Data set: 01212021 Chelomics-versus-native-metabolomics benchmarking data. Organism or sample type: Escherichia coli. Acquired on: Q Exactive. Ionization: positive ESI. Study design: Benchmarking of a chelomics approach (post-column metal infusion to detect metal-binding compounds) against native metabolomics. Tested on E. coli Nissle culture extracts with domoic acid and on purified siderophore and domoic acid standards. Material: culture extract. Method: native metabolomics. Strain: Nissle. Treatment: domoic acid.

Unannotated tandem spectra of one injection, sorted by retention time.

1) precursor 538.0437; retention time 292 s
| Product m/z | Intensity |
| ----- | ----- |
| 350.977 | 100 |
| 304.989 | 32 |
| 322.982 | 26 |
| 312.213 | 2 |
| 203.945 | 1 |
| 538.042 | 1 |
| 312.175 | 1 |

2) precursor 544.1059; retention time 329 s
| Product m/z | Intensity |
| ----- | ----- |
| 325.013 | 100 |
| 357.040 | 89 |
| 512.081 | 16 |
| 329.046 | 14 |
| 261.069 | 12 |
| 297.018 | 9 |
| 173.071 | 6 |
| 199.087 | 5 |
| 178.032 | 4 |
| 259.054 | 3 |
| 86.097 | 2 |
| 521.727 | 2 |
| 289.176 | 2 |
| 125.078 | 2 |
| 154.990 | 2 |
| 154.121 | 1 |
| 130.907 | 1 |

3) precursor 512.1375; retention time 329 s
| Product m/z | Intensity |
| ----- | ----- |
| 325.069 | 100 |
| 293.041 | 43 |
| 325.014 | 25 |
| 200.095 | 4 |
| 231.059 | 3 |
| 173.072 | 3 |
| 232.068 | 2 |
| 311.052 | 2 |
| 261.069 | 1 |
| 215.082 | 1 |
| 230.067 | 1 |
| 480.108 | 1 |
| 199.087 | 1 |
| 512.139 | 1 |
| 206.052 | 1 |

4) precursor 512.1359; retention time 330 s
| Product m/z | Intensity |
| ----- | ----- |
| 325.068 | 100 |
| 325.013 | 58 |
| 293.041 | 46 |
| 231.059 | 5 |
| 200.094 | 4 |
| 232.066 | 4 |
| 261.069 | 3 |
| 173.071 | 2 |
| 215.082 | 2 |
| 260.060 | 2 |
| 243.059 | 2 |
| 312.377 | 2 |
| 174.079 | 2 |
| 230.067 | 2 |
| 242.051 | 1 |
| 206.050 | 1 |
| 311.050 | 1 |
| 226.091 | 1 |

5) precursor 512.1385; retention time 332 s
| Product m/z | Intensity |
| ----- | ----- |
| 325.068 | 100 |
| 293.041 | 41 |
| 325.013 | 36 |
| 200.094 | 4 |
| 173.071 | 4 |
| 261.069 | 4 |
| 230.067 | 3 |
| 312.390 | 2 |
| 231.058 | 2 |
| 215.082 | 2 |
| 174.080 | 2 |
| 312.360 | 2 |
| 232.067 | 2 |
| 260.061 | 1 |
| 307.038 | 1 |
| 118.032 | 1 |
| 226.091 | 1 |
| 78.095 | 1 |

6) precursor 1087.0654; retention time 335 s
| Product m/z | Intensity |
| ----- | ----- |
| 355.972 | 100 |
| 357.969 | 83 |
| 293.988 | 47 |
| 295.987 | 41 |
| 356.977 | 14 |
| 545.036 | 10 |
| 266.011 | 9 |
| 327.977 | 8 |
| 543.037 | 7 |
| 420.897 | 6 |
| 355.931 | 6 |
| 310.992 | 6 |
| 374.909 | 6 |
| 268.010 | 5 |
| 312.367 | 5 |
| 309.980 | 4 |
| 78.104 | 4 |
| 403.154 | 4 |

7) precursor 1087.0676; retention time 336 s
| Product m/z | Intensity |
| ----- | ----- |
| 355.971 | 100 |
| 357.969 | 70 |
| 293.988 | 52 |
| 295.985 | 30 |
| 356.975 | 12 |
| 545.038 | 8 |
| 543.033 | 8 |
| 266.013 | 6 |
| 728.737 | 6 |
| 310.988 | 5 |
| 78.100 | 5 |
| 125.041 | 5 |
| 116.108 | 4 |
| 78.096 | 4 |

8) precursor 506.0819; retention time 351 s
| Product m/z | Intensity |
| ----- | ----- |
| 319.015 | 100 |
| 506.082 | 63 |
| 337.026 | 30 |
| 265.989 | 22 |
| 283.999 | 17 |
| 291.038 | 11 |
| 435.045 | 8 |
| 303.038 | 6 |
| 460.095 | 4 |
| 247.977 | 2 |
| 266.016 | 2 |
| 312.387 | 2 |
| 312.356 | 2 |
| 273.028 | 1 |
| 265.960 | 1 |
| 321.031 | 1 |

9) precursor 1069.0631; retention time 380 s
| Product m/z | Intensity |
| ----- | ----- |
| 535.035 | 100 |
| 188.074 | 90 |
| 302.989 | 51 |
| 348.975 | 33 |
| 301.980 | 30 |
| 293.957 | 17 |
| 347.968 | 13 |
| 144.084 | 8 |
| 142.069 | 8 |
| 259.972 | 6 |
| 733.605 | 5 |
| 78.104 | 4 |
| 78.107 | 4 |
| 810.070 | 4 |
| 414.280 | 4 |
| 718.609 | 4 |
| 895.366 | 4 |
| 75.878 | 3 |

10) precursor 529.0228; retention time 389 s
| Product m/z | Intensity |
| ----- | ----- |
| 355.971 | 100 |
| 293.988 | 80 |
| 266.012 | 16 |
| 327.976 | 7 |
| 311.999 | 6 |
| 248.000 | 6 |
| 276.006 | 4 |
| 309.983 | 4 |
| 529.024 | 3 |
| 287.151 | 2 |
| 335.013 | 2 |
| 166.126 | 2 |
| 76.883 | 2 |

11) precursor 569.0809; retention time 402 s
| Product m/z | Intensity |
| ----- | ----- |
| 190.032 | 100 |
| 328.057 | 96 |
| 178.032 | 44 |
| 569.082 | 37 |
| 151.032 | 29 |
| 551.072 | 22 |
| 224.020 | 21 |
| 183.005 | 20 |
| 213.015 | 18 |
| 150.025 | 14 |
| 330.075 | 7 |
| 195.004 | 6 |
| 120.045 | 6 |
| 376.759 | 6 |
| 491.659 | 5 |
| 434.919 | 5 |
| 125.017 | 5 |
| 416.094 | 5 |

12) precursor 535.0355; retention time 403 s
| Product m/z | Intensity |
| ----- | ----- |
| 188.074 | 100 |
| 302.989 | 96 |
| 535.035 | 59 |
| 348.976 | 57 |
| 301.981 | 37 |
| 293.958 | 17 |
| 347.968 | 16 |
| 142.068 | 14 |
| 144.084 | 12 |
| 183.952 | 7 |
| 259.971 | 4 |
| 278.988 | 4 |
| 319.991 | 4 |
| 276.932 | 3 |
| 313.980 | 3 |
| 277.981 | 3 |
| 201.962 | 3 |
| 294.941 | 3 |

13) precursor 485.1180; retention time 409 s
| Product m/z | Intensity |
| ----- | ----- |
| 298.056 | 100 |
| 297.053 | 65 |
| 296.060 | 59 |
| 295.057 | 31 |
| 190.032 | 28 |
| 191.036 | 24 |
| 192.027 | 12 |
| 193.031 | 9 |
| 142.032 | 8 |
| 485.124 | 5 |
| 173.071 | 3 |
| 174.075 | 3 |
| 144.028 | 3 |
| 178.016 | 3 |
| 143.036 | 3 |
| 250.073 | 2 |
| 114.037 | 2 |
| 226.015 | 2 |

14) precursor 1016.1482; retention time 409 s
| Product m/z | Intensity |
| ----- | ----- |
| 295.057 | 100 |
| 535.034 | 26 |
| 188.074 | 23 |
| 190.032 | 16 |
| 302.988 | 15 |
| 482.123 | 13 |
| 301.981 | 9 |
| 348.977 | 8 |
| 295.024 | 7 |
| 142.033 | 5 |
| 347.972 | 5 |
| 596.674 | 4 |
| 418.798 | 4 |
| 168.861 | 4 |
| 857.650 | 4 |
| 557.927 | 3 |

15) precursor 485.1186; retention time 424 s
| Product m/z | Intensity |
| ----- | ----- |
| 298.056 | 100 |
| 297.053 | 66 |
| 296.060 | 58 |
| 295.057 | 32 |
| 190.032 | 27 |
| 191.036 | 25 |
| 192.027 | 12 |
| 193.031 | 10 |
| 142.032 | 8 |
| 485.123 | 6 |
| 144.028 | 4 |
| 143.036 | 4 |
| 173.071 | 3 |
| 174.075 | 3 |
| 178.016 | 3 |
| 262.072 | 3 |
| 114.038 | 2 |
| 250.072 | 2 |

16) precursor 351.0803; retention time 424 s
| Product m/z | Intensity |
| ----- | ----- |
| 351.083 | 100 |
| 198.059 | 30 |
| 186.058 | 26 |
| 232.046 | 9 |
| 190.032 | 8 |
| 180.047 | 5 |
| 168.048 | 4 |
| 306.995 | 2 |
| 140.054 | 1 |

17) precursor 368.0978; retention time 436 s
| Product m/z | Intensity |
| ----- | ----- |
| 368.098 | 100 |
| 213.077 | 16 |
| 215.073 | 13 |
| 214.069 | 10 |
| 212.074 | 10 |
| 201.077 | 7 |
| 200.074 | 6 |
| 202.069 | 6 |
| 203.072 | 6 |
| 249.060 | 5 |
| 248.057 | 4 |
| 193.031 | 2 |
| 191.035 | 2 |
| 192.027 | 2 |
| 190.032 | 1 |
| 183.066 | 1 |
| 172.061 | 1 |
| 184.059 | 1 |

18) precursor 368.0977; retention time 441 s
| Product m/z | Intensity |
| ----- | ----- |
| 368.099 | 100 |
| 213.077 | 15 |
| 215.073 | 13 |
| 212.074 | 10 |
| 214.069 | 10 |
| 200.074 | 7 |
| 201.078 | 6 |
| 249.061 | 6 |
| 203.073 | 5 |
| 202.069 | 4 |
| 191.035 | 4 |
| 248.059 | 2 |
| 192.027 | 2 |
| 190.033 | 1 |
| 88.979 | 1 |
| 193.031 | 1 |
| 182.064 | 1 |
| 172.060 | 1 |

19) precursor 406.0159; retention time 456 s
| Product m/z | Intensity |
| ----- | ----- |
| 304.967 | 100 |
| 406.017 | 49 |
| 360.010 | 13 |
| 259.000 | 11 |
| 288.006 | 7 |
| 362.029 | 7 |
| 303.974 | 5 |
| 286.011 | 4 |
| 185.950 | 4 |
| 75.006 | 3 |
| 302.973 | 3 |
| 126.036 | 3 |
| 240.991 | 2 |
| 328.038 | 2 |
| 178.031 | 2 |
| 243.006 | 2 |
| 326.041 | 2 |
| 168.988 | 1 |

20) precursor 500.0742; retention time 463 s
| Product m/z | Intensity |
| ----- | ----- |
| 295.057 | 100 |
| 190.032 | 41 |
| 206.027 | 27 |
| 178.032 | 23 |
| 180.048 | 23 |
| 158.010 | 13 |
| 365.100 | 12 |
| 482.065 | 11 |
| 303.026 | 11 |
| 137.006 | 10 |
| 112.022 | 8 |
| 130.032 | 6 |
| 500.073 | 6 |
| 305.043 | 6 |
| 212.075 | 5 |
| 224.021 | 5 |
| 142.032 | 5 |
| 116.017 | 5 |

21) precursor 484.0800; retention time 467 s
| Product m/z | Intensity |
| ----- | ----- |
| 190.032 | 100 |
| 484.082 | 39 |
| 331.057 | 27 |
| 365.045 | 24 |
| 305.042 | 13 |
| 222.004 | 12 |
| 307.057 | 10 |
| 297.066 | 9 |
| 297.055 | 8 |
| 224.020 | 7 |
| 234.058 | 7 |
| 295.057 | 7 |
| 212.020 | 4 |
| 178.032 | 4 |
| 243.059 | 4 |
| 120.045 | 4 |
| 319.056 | 3 |
| 182.064 | 3 |

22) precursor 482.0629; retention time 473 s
| Product m/z | Intensity |
| ----- | ----- |
| 295.057 | 100 |
| 190.032 | 64 |
| 259.054 | 17 |
| 178.032 | 15 |
| 275.031 | 10 |
| 224.020 | 9 |
| 329.042 | 9 |
| 142.032 | 6 |
| 222.005 | 5 |
| 482.067 | 5 |
| 137.006 | 4 |
| 180.048 | 4 |
| 231.059 | 4 |
| 192.048 | 4 |
| 286.024 | 3 |
| 120.045 | 3 |
| 454.072 | 3 |
| 363.029 | 3 |

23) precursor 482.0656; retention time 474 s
| Product m/z | Intensity |
| ----- | ----- |
| 295.057 | 100 |
| 190.032 | 78 |
| 259.054 | 22 |
| 178.032 | 15 |
| 329.042 | 15 |
| 275.031 | 14 |
| 482.068 | 9 |
| 222.004 | 9 |
| 224.020 | 8 |
| 142.032 | 6 |
| 137.006 | 6 |
| 180.048 | 5 |
| 192.047 | 4 |
| 143.994 | 4 |
| 454.070 | 4 |
| 231.059 | 4 |
| 448.079 | 3 |
| 152.017 | 3 |

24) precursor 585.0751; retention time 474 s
| Product m/z | Intensity |
| ----- | ----- |
| 567.066 | 100 |
| 190.032 | 84 |
| 178.032 | 55 |
| 344.053 | 48 |
| 390.040 | 44 |
| 179.027 | 19 |
| 222.005 | 18 |
| 167.028 | 16 |
| 346.069 | 16 |
| 191.028 | 15 |
| 312.665 | 13 |
| 388.025 | 13 |
| 225.015 | 13 |
| 166.020 | 11 |
| 151.032 | 11 |
| 448.029 | 11 |
| 212.007 | 9 |
| 318.038 | 8 |

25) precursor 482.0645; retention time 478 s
| Product m/z | Intensity |
| ----- | ----- |
| 295.057 | 100 |
| 190.032 | 48 |
| 275.031 | 14 |
| 178.032 | 14 |
| 259.054 | 13 |
| 329.042 | 10 |
| 224.020 | 8 |
| 482.065 | 8 |
| 142.033 | 8 |
| 222.004 | 6 |
| 448.078 | 5 |
| 180.048 | 5 |
| 152.017 | 3 |
| 143.994 | 3 |
| 312.694 | 3 |
| 137.006 | 3 |
| 192.049 | 3 |
| 176.020 | 3 |

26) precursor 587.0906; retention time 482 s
| Product m/z | Intensity |
| ----- | ----- |
| 295.057 | 100 |
| 190.032 | 74 |
| 293.041 | 53 |
| 178.032 | 29 |
| 328.057 | 19 |
| 222.004 | 11 |
| 142.032 | 8 |
| 312.683 | 8 |
| 224.020 | 7 |
| 569.075 | 6 |
| 173.071 | 6 |
| 180.048 | 5 |
| 293.011 | 5 |
| 151.032 | 4 |
| 158.010 | 4 |
| 277.047 | 4 |
| 150.025 | 4 |
| 392.057 | 4 |

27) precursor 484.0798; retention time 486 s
| Product m/z | Intensity |
| ----- | ----- |
| 190.032 | 100 |
| 484.082 | 57 |
| 279.062 | 28 |
| 367.057 | 17 |
| 379.056 | 12 |
| 233.075 | 7 |
| 224.020 | 7 |
| 297.052 | 7 |
| 222.004 | 6 |
| 295.057 | 5 |
| 160.025 | 5 |
| 394.068 | 5 |
| 248.007 | 5 |
| 312.665 | 4 |
| 178.032 | 4 |
| 96.081 | 4 |
| 280.045 | 4 |
| 395.052 | 3 |

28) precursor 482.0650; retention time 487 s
| Product m/z | Intensity |
| ----- | ----- |
| 295.057 | 100 |
| 190.032 | 64 |
| 178.032 | 36 |
| 303.026 | 22 |
| 482.065 | 19 |
| 192.048 | 18 |
| 259.054 | 13 |
| 180.048 | 12 |
| 261.070 | 8 |
| 329.042 | 8 |
| 222.005 | 7 |
| 275.030 | 7 |
| 304.034 | 6 |
| 142.032 | 6 |
| 137.005 | 5 |
| 224.019 | 5 |
| 218.027 | 5 |
| 305.041 | 5 |

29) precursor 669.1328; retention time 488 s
| Product m/z | Intensity |
| ----- | ----- |
| 190.032 | 100 |
| 482.066 | 61 |
| 259.054 | 46 |
| 224.020 | 46 |
| 178.032 | 22 |
| 379.057 | 14 |
| 464.055 | 13 |
| 367.056 | 11 |
| 243.059 | 10 |
| 669.136 | 9 |
| 222.004 | 8 |
| 261.070 | 7 |
| 411.029 | 6 |
| 231.058 | 5 |
| 394.068 | 4 |
| 277.046 | 4 |
| 276.072 | 4 |
| 275.031 | 4 |

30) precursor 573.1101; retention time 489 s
| Product m/z | Intensity |
| ----- | ----- |
| 190.032 | 100 |
| 297.072 | 76 |
| 333.072 | 54 |
| 178.032 | 45 |
| 158.009 | 43 |
| 394.072 | 26 |
| 112.022 | 26 |
| 277.045 | 24 |
| 573.111 | 19 |
| 367.060 | 18 |
| 144.048 | 15 |
| 312.716 | 12 |
| 154.032 | 10 |
| 205.045 | 9 |
| 270.069 | 9 |
| 156.048 | 9 |
| 207.058 | 8 |
| 155.040 | 8 |

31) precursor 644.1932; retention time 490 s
| Product m/z | Intensity |
| ----- | ----- |
| 295.057 | 100 |
| 190.032 | 31 |
| 163.075 | 15 |
| 142.032 | 8 |
| 88.979 | 4 |
| 176.020 | 4 |
| 350.142 | 4 |
| 135.044 | 3 |
| 173.072 | 3 |
| 312.703 | 3 |
| 312.733 | 3 |
| 224.020 | 3 |
| 261.070 | 2 |
| 178.033 | 2 |
| 644.190 | 2 |
| 249.068 | 2 |
| 207.059 | 2 |
| 133.065 | 2 |

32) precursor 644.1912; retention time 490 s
| Product m/z | Intensity |
| ----- | ----- |
| 295.057 | 100 |
| 190.032 | 33 |
| 163.075 | 15 |
| 142.032 | 10 |
| 350.142 | 6 |
| 88.979 | 3 |
| 114.038 | 3 |
| 312.731 | 3 |
| 176.020 | 3 |
| 312.700 | 3 |
| 224.019 | 3 |
| 249.068 | 2 |
| 644.194 | 2 |
| 154.032 | 2 |
| 524.110 | 2 |
| 207.058 | 1 |
| 135.044 | 1 |
| 493.420 | 1 |

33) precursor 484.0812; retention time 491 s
| Product m/z | Intensity |
| ----- | ----- |
| 190.032 | 100 |
| 191.035 | 66 |
| 280.067 | 34 |
| 368.060 | 33 |
| 279.062 | 25 |
| 380.060 | 19 |
| 234.076 | 8 |
| 307.051 | 7 |
| 233.074 | 7 |
| 225.023 | 7 |
| 224.019 | 7 |
| 223.007 | 6 |
| 367.054 | 6 |
| 395.069 | 5 |
| 312.720 | 5 |
| 312.690 | 5 |
| 160.025 | 5 |
| 249.010 | 4 |

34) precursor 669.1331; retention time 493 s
| Product m/z | Intensity |
| ----- | ----- |
| 190.032 | 100 |
| 224.020 | 62 |
| 259.054 | 49 |
| 482.066 | 45 |
| 178.032 | 31 |
| 669.134 | 18 |
| 379.057 | 13 |
| 367.057 | 11 |
| 243.059 | 10 |
| 464.056 | 9 |
| 277.046 | 9 |
| 222.004 | 8 |
| 158.009 | 5 |
| 394.067 | 5 |
| 232.082 | 5 |
| 261.069 | 5 |
| 110.097 | 4 |
| 275.031 | 4 |

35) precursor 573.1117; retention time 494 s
| Product m/z | Intensity |
| ----- | ----- |
| 190.032 | 100 |
| 297.073 | 95 |
| 333.073 | 76 |
| 178.032 | 44 |
| 158.009 | 41 |
| 573.112 | 35 |
| 394.071 | 31 |
| 277.047 | 30 |
| 112.022 | 28 |
| 367.060 | 21 |
| 207.059 | 17 |
| 144.048 | 16 |
| 154.032 | 16 |
| 205.045 | 11 |
| 224.020 | 10 |
| 171.059 | 10 |
| 214.036 | 10 |
| 304.057 | 8 |

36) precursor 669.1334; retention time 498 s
| Product m/z | Intensity |
| ----- | ----- |
| 190.032 | 100 |
| 224.020 | 57 |
| 482.066 | 49 |
| 259.054 | 48 |
| 178.033 | 32 |
| 669.134 | 20 |
| 379.059 | 12 |
| 367.057 | 10 |
| 222.004 | 10 |
| 243.059 | 10 |
| 464.056 | 9 |
| 277.047 | 8 |
| 261.070 | 7 |
| 275.032 | 7 |
| 312.715 | 6 |
| 394.069 | 5 |
| 232.081 | 5 |
| 231.058 | 4 |

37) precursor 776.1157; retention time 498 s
| Product m/z | Intensity |
| ----- | ----- |
| 330.073 | 100 |
| 190.032 | 82 |
| 224.020 | 61 |
| 178.032 | 38 |
| 284.085 | 30 |
| 507.095 | 21 |
| 107.061 | 18 |
| 312.708 | 14 |
| 328.059 | 13 |
| 553.087 | 12 |
| 517.084 | 11 |
| 312.671 | 9 |
| 296.084 | 9 |
| 287.032 | 9 |
| 374.044 | 8 |
| 206.028 | 7 |
| 222.004 | 7 |
| 482.064 | 6 |

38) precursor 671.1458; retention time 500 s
| Product m/z | Intensity |
| ----- | ----- |
| 190.032 | 100 |
| 671.151 | 27 |
| 379.058 | 18 |
| 224.020 | 17 |
| 484.083 | 16 |
| 232.083 | 12 |
| 178.032 | 10 |
| 312.706 | 8 |
| 259.054 | 7 |
| 261.070 | 7 |
| 110.097 | 7 |
| 276.073 | 6 |
| 222.004 | 6 |
| 466.065 | 5 |
| 627.152 | 5 |
| 312.737 | 5 |
| 226.016 | 4 |
| 192.049 | 4 |

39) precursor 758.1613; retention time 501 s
| Product m/z | Intensity |
| ----- | ----- |
| 190.032 | 100 |
| 330.072 | 28 |
| 178.033 | 26 |
| 224.019 | 23 |
| 758.157 | 23 |
| 295.057 | 20 |
| 284.085 | 20 |
| 188.074 | 19 |
| 518.124 | 18 |
| 312.723 | 16 |
| 331.058 | 16 |
| 392.057 | 14 |
| 553.084 | 11 |
| 571.094 | 11 |
| 233.073 | 10 |
| 142.033 | 10 |
| 276.073 | 9 |
| 110.096 | 8 |

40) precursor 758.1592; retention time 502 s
| Product m/z | Intensity |
| ----- | ----- |
| 190.032 | 100 |
| 178.033 | 22 |
| 330.074 | 20 |
| 224.020 | 19 |
| 758.160 | 16 |
| 312.702 | 15 |
| 312.735 | 14 |
| 188.075 | 14 |
| 392.056 | 14 |
| 553.087 | 12 |
| 142.032 | 12 |
| 331.059 | 12 |
| 379.058 | 11 |
| 571.097 | 9 |
| 507.095 | 8 |
| 518.124 | 8 |
| 312.661 | 7 |
| 295.056 | 7 |

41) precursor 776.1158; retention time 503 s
| Product m/z | Intensity |
| ----- | ----- |
| 330.073 | 100 |
| 190.032 | 87 |
| 224.020 | 59 |
| 178.032 | 34 |
| 284.085 | 28 |
| 107.061 | 21 |
| 507.098 | 19 |
| 553.087 | 16 |
| 517.081 | 9 |
| 287.032 | 9 |
| 275.030 | 8 |
| 222.004 | 8 |
| 139.033 | 7 |
| 206.027 | 6 |
| 295.057 | 5 |
| 374.046 | 5 |
| 208.042 | 5 |
| 109.076 | 5 |
